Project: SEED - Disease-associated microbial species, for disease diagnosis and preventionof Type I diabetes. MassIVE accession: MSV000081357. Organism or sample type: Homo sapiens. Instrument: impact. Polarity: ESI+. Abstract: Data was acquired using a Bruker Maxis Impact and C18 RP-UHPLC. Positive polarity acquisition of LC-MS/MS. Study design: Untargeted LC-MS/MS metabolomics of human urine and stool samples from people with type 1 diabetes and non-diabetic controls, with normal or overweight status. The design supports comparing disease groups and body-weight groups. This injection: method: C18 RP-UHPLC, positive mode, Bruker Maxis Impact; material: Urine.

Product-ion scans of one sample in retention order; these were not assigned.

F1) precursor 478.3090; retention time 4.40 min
380.3392[100]  478.3091[35]  381.3430[32]  398.3499[32]  399.3542[9]  382.3482[6]

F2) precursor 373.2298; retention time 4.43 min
107.0878[100]  83.0872[95]  121.1033[87]  149.0629[76]  216.2002[74]  125.0988[68]  215.0267[66]  371.2124[66]  217.1479[65]  355.2650[65]  163.0767[55]  119.0894[53]  180.1040[52]  97.1013[51]  167.1087[51]  151.0768[50]  109.0651[48]  145.1049[48]

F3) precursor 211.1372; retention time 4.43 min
105.0358[100]  149.0631[52]  209.2045[28]  95.0516[8]  152.1336[8]  105.0711[7]  91.0555[7]  107.0514[7]  81.0726[5]  106.0400[5]  77.0405[4]  93.0720[4]  110.0863[4]

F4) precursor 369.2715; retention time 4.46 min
367.2169[100]  349.2519[4]  307.1954[4]  349.2050[4]

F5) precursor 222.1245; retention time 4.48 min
134.0990[100]  146.0995[13]  107.0877[10]  117.0716[9]  166.1501[8]  93.0714[8]  119.0749[7]  108.0839[7]  91.0554[6]  118.0670[6]  188.1478[6]  132.0825[5]  206.1593[5]  120.0837[5]  105.0361[5]  149.0146[5]  94.0664[5]  145.0923[5]

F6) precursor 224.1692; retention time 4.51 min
134.0989[100]  146.0997[10]  119.0746[9]  117.0712[9]  166.1485[8]  107.0874[8]  135.1025[7]  91.0561[7]  132.0830[6]  206.1591[6]  120.0827[5]  121.0913[5]  145.0911[5]  93.0718[5]  94.0676[4]

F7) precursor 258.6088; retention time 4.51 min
105.0356[100]  215.0273[60]  197.0163[42]  163.0785[38]  179.0052[26]  106.0392[11]  160.9941[11]  95.0509[5]  216.0303[5]  164.0806[5]  211.0331[5]

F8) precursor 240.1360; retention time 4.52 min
105.0356[100]  163.0785[22]  106.0389[10]  95.0508[6]

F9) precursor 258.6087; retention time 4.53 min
105.0354[100]  215.0276[67]  197.0164[46]  163.0786[37]  179.0055[28]  160.9941[11]  106.0392[9]  123.0830[6]  216.0311[5]  95.0504[5]  211.0330[5]  164.0823[5]  198.0195[4]

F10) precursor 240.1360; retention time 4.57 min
105.0356[100]  163.0786[23]  106.0392[11]  95.0513[7]

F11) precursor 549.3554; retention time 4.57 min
300.1893[100]  299.1822[50]  549.3531[43]  261.1151[42]  301.1936[26]  425.2754[23]  426.2830[16]  309.2095[14]  313.1031[13]  309.1749[13]  424.2670[11]  547.3234[11]  331.0693[10]  311.1528[9]  457.1869[9]  262.1177[8]  295.0918[8]  313.1467[8]

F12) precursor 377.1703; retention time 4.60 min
258.1071[100]  215.0271[70]  295.0914[51]  197.0162[47]  313.1033[28]  105.0353[27]  179.0058[22]  197.0877[21]  191.0629[14]  209.0720[14]  160.9942[12]  277.0811[12]  206.0923[11]  375.1847[10]  145.0728[8]  296.0934[7]  216.0306[6]  255.0600[6]
